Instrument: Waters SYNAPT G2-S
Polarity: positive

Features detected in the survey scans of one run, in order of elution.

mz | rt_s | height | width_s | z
488.198 | 428 | 8.8e2 | 8 | -
214.250 | 428 | 8.2e2 | 13 | -
505.227 | 428 | 7.4e2 | 6 | -
242.280 | 428 | 7.0e2 | 8 | -
225.120 | 428 | 4.5e2 | 7 | -
361.132 | 428 | 4.2e2 | 10 | -
412.212 | 428 | 8.0e2 | 15 | -
390.163 | 428 | 6.1e2 | 16 | -
762.200 | 428 | 5.9e2 | 8 | -
479.208 | 428 | 7.6e2 | 10 | -
909.253 | 428 | 6.5e2 | 3 | -
369.161 | 428 | 5.6e2 | 11 | -
363.157 | 428 | 5.5e2 | 15 | -
295.124 | 428 | 5.4e2 | 11 | -
521.203 | 428 | 4.8e2 | 10 | -
368.176 | 429 | 8.2e2 | 10 | -
910.245 | 429 | 8.0e2 | 15 | 1
378.161 | 429 | 7.2e2 | 19 | -
156.111 | 429 | 7.2e2 | 6 | -
439.212 | 429 | 6.6e2 | 9 | -
450.172 | 429 | 6.6e2 | 7 | -
550.619 | 429 | 6.5e2 | 26 | -
457.221 | 429 | 6.2e2 | 7 | -
236.088 | 429 | 5.7e2 | 18 | -
135.079 | 429 | 5.5e2 | 30 | -
74.096 | 429 | 5.1e2 | 12 | -
333.139 | 429 | 4.7e2 | 9 | -
224.124 | 429 | 4.6e2 | 14 | -
576.265 | 429 | 4.2e2 | 10 | -
320.111 | 429 | 8.0e2 | 4 | -
324.151 | 429 | 7.7e2 | 3 | -
341.177 | 429 | 5.5e2 | 5 | -
687.189 | 429 | 5.1e2 | 16 | 1
414.157 | 429 | 5.0e2 | 12 | -
379.131 | 429 | 4.8e2 | 4 | -
506.209 | 430 | 6.3e2 | 12 | -
610.174 | 431 | 8.3e2 | 16 | -
194.101 | 431 | 6.7e2 | 9 | -
271.198 | 431 | 4.3e2 | 9 | -
432.172 | 431 | 8.6e2 | 10 | 1
319.126 | 431 | 8.6e2 | 15 | -
461.199 | 431 | 8.1e2 | 3 | -
581.286 | 431 | 7.0e2 | 2 | -
611.176 | 431 | 5.6e2 | 7 | -
304.083 | 431 | 5.6e2 | 3 | -
332.352 | 431 | 5.6e2 | 8 | -
183.081 | 431 | 4.6e2 | 7 | -
466.219 | 432 | 7.0e2 | 8 | -
1131.295 | 432 | 6.2e2 | 3 | -
768.235 | 432 | 5.6e2 | 4 | -
272.090 | 432 | 5.5e2 | 7 | -
355.065 | 432 | 4.7e2 | 5 | -
1128.309 | 432 | 4.4e2 | 5 | 1
222.109 | 432 | 4.2e2 | 8 | -
414.162 | 432 | 8.5e2 | 9 | -
386.186 | 432 | 8.2e2 | 13 | -
466.223 | 432 | 6.5e2 | 14 | -
625.317 | 432 | 5.5e2 | 4 | -
200.089 | 432 | 4.9e2 | 17 | -
440.203 | 432 | 4.9e2 | 15 | -
652.320 | 432 | 4.7e2 | 5 | -
687.199 | 432 | 4.4e2 | 2 | -
434.193 | 432 | 8.4e2 | 9 | -
312.223 | 432 | 6.8e2 | 4 | -
505.232 | 432 | 6.7e2 | 4 | -
510.250 | 432 | 6.5e2 | 4 | -
303.102 | 432 | 6.0e2 | 5 | -
422.188 | 432 | 5.4e2 | 6 | -
215.172 | 432 | 5.4e2 | 4 | -
338.157 | 432 | 4.9e2 | 5 | -
409.175 | 432 | 4.8e2 | 9 | -
280.093 | 432 | 4.8e2 | 3 | -
1055.295 | 432 | 4.7e2 | 4 | -
537.256 | 432 | 4.6e2 | 17 | -
686.198 | 433 | 5.9e2 | 2 | -
536.157 | 436 | 4.7e2 | 20 | -
873.255 | 436 | 4.6e2 | 4 | -
949.275 | 436 | 4.3e2 | 3 | 1
374.337 | 438 | 4.5e2 | 5 | -
833.238 | 440 | 5.4e2 | 6 | 1
332.402 | 440 | 4.6e2 | 3 | -
516.533 | 440 | 4.3e2 | 4 | -
346.305 | 440 | 7.5e2 | 11 | -
285.330 | 441 | 5.2e2 | 7 | -
908.229 | 441 | 4.9e2 | 3 | -
982.254 | 442 | 8.5e2 | 5 | -
187.141 | 442 | 6.5e2 | 2 | -
835.224 | 442 | 7.4e2 | 10 | -
909.244 | 443 | 7.9e2 | 2 | -
1055.273 | 443 | 5.5e2 | 4 | -
908.250 | 443 | 7.6e2 | 3 | -
149.024 | 443 | 6.3e2 | 6 | -
834.211 | 443 | 4.9e2 | 4 | -
516.532 | 444 | 4.9e2 | 3 | -
1129.298 | 444 | 4.5e2 | 5 | -
1054.272 | 445 | 4.7e2 | 5 | -
1055.279 | 445 | 5.4e2 | 8 | -
833.215 | 446 | 6.2e2 | 3 | -
352.210 | 446 | 4.3e2 | 7 | -
906.230 | 446 | 6.5e2 | 3 | -
388.386 | 446 | 4.3e2 | 1 | -
271.197 | 446 | 4.5e2 | 10 | -
686.197 | 446 | 7.1e2 | 2 | -
348.323 | 448 | 7.0e2 | 4 | -
1054.280 | 448 | 6.6e2 | 8 | -
388.389 | 448 | 5.2e2 | 5 | -
332.929 | 448 | 4.3e2 | 3 | -
195.118 | 448 | 4.2e2 | 4 | -
1055.281 | 450 | 7.4e2 | 8 | 1
835.233 | 450 | 6.6e2 | 2 | -
1130.306 | 450 | 4.5e2 | 2 | -
612.171 | 450 | 5.0e2 | 3 | -
550.621 | 451 | 5.4e2 | 8 | -
461.198 | 453 | 4.7e2 | 2 | -
124.085 | 453 | 4.6e2 | 2 | -
761.202 | 453 | 5.0e2 | 3 | -
388.387 | 453 | 4.6e2 | 2 | -
195.120 | 455 | 6.1e2 | 4 | -
1054.281 | 456 | 5.6e2 | 7 | -
836.227 | 456 | 5.1e2 | 2 | -
139.121 | 456 | 4.3e2 | 1 | -
422.189 | 456 | 4.5e2 | 4 | -
242.281 | 456 | 5.6e2 | 6 | -
762.203 | 458 | 4.5e2 | 5 | -
1129.296 | 458 | 5.0e2 | 2 | -
516.237 | 459 | 5.0e2 | 8 | -
195.117 | 459 | 4.6e2 | 7 | -
980.271 | 459 | 8.4e2 | 4 | -
240.229 | 459 | 5.0e2 | 4 | -
752.222 | 460 | 6.6e2 | 2 | -
346.126 | 461 | 5.1e2 | 5 | -
324.142 | 461 | 4.5e2 | 7 | -
1054.289 | 462 | 5.7e2 | 3 | -
752.227 | 462 | 5.6e2 | 5 | -
253.114 | 462 | 5.4e2 | 11 | -
417.160 | 462 | 4.5e2 | 7 | -
983.270 | 462 | 5.3e2 | 3 | -
280.091 | 462 | 5.1e2 | 4 | -
169.095 | 464 | 5.6e2 | 3 | -
124.085 | 464 | 5.0e2 | 4 | -
151.084 | 464 | 4.4e2 | 2 | -
183.111 | 464 | 6.0e2 | 5 | -
195.120 | 465 | 5.8e2 | 6 | -
1057.274 | 466 | 6.5e2 | 4 | -
285.331 | 466 | 4.3e2 | 10 | -
906.250 | 466 | 8.2e2 | 4 | -
983.256 | 466 | 5.0e2 | 2 | -
183.191 | 468 | 4.4e2 | 6 | -
242.281 | 468 | 4.3e2 | 9 | -
112.895 | 469 | 4.7e2 | 6 | -
359.120 | 470 | 4.4e2 | 10 | -
306.297 | 470 | 4.2e2 | 2 | -
835.233 | 471 | 5.8e2 | 3 | -
320.111 | 471 | 5.2e2 | 1 | -
1054.287 | 471 | 7.3e2 | 2 | -
554.284 | 471 | 5.5e2 | 5 | -
1056.289 | 471 | 5.3e2 | 7 | -
983.263 | 472 | 6.2e2 | 5 | -
195.116 | 472 | 4.3e2 | 5 | -
135.042 | 472 | 4.3e2 | 12 | -
1129.292 | 472 | 4.6e2 | 4 | -
1057.286 | 472 | 4.4e2 | 5 | -
752.221 | 472 | 4.6e2 | 7 | -
761.204 | 473 | 6.2e2 | 2 | 1
169.095 | 473 | 4.9e2 | 2 | -
140.000 | 474 | 8.3e2 | 2 | -
285.330 | 474 | 5.0e2 | 5 | -
319.127 | 475 | 5.9e2 | 8 | -
981.249 | 478 | 5.5e2 | 10 | -
981.273 | 478 | 4.9e2 | 7 | -
1128.303 | 480 | 5.7e2 | 5 | -
324.148 | 480 | 6.0e2 | 5 | -
124.023 | 480 | 5.3e2 | 8 | -
1055.289 | 480 | 4.5e2 | 6 | -
230.244 | 480 | 4.5e2 | 3 | -
180.100 | 480 | 5.3e2 | 2 | -
1056.266 | 480 | 5.0e2 | 1 | -
415.145 | 480 | 4.5e2 | 9 | -
390.160 | 481 | 4.8e2 | 4 | -
516.532 | 481 | 4.6e2 | 4 | -
686.191 | 482 | 5.7e2 | 5 | 1
390.164 | 482 | 5.2e2 | 1 | -
430.151 | 482 | 4.8e2 | 1 | -
1056.289 | 482 | 4.5e2 | 3 | -
111.090 | 482 | 4.5e2 | 7 | -
909.233 | 482 | 5.1e2 | 2 | -
432.170 | 482 | 4.4e2 | 9 | -
164.126 | 482 | 4.3e2 | 6 | -
417.161 | 482 | 5.9e2 | 2 | -
984.260 | 482 | 5.0e2 | 9 | -
374.335 | 482 | 4.8e2 | 4 | -
982.271 | 483 | 5.7e2 | 2 | -
1057.283 | 483 | 5.1e2 | 1 | -
352.207 | 483 | 5.2e2 | 1 | -
466.223 | 483 | 5.3e2 | 12 | -
208.094 | 484 | 7.3e2 | 2 | -
1130.296 | 484 | 5.5e2 | 8 | 1
412.212 | 484 | 4.8e2 | 1 | -
199.105 | 484 | 7.8e2 | 4 | -
320.111 | 485 | 5.2e2 | 8 | -
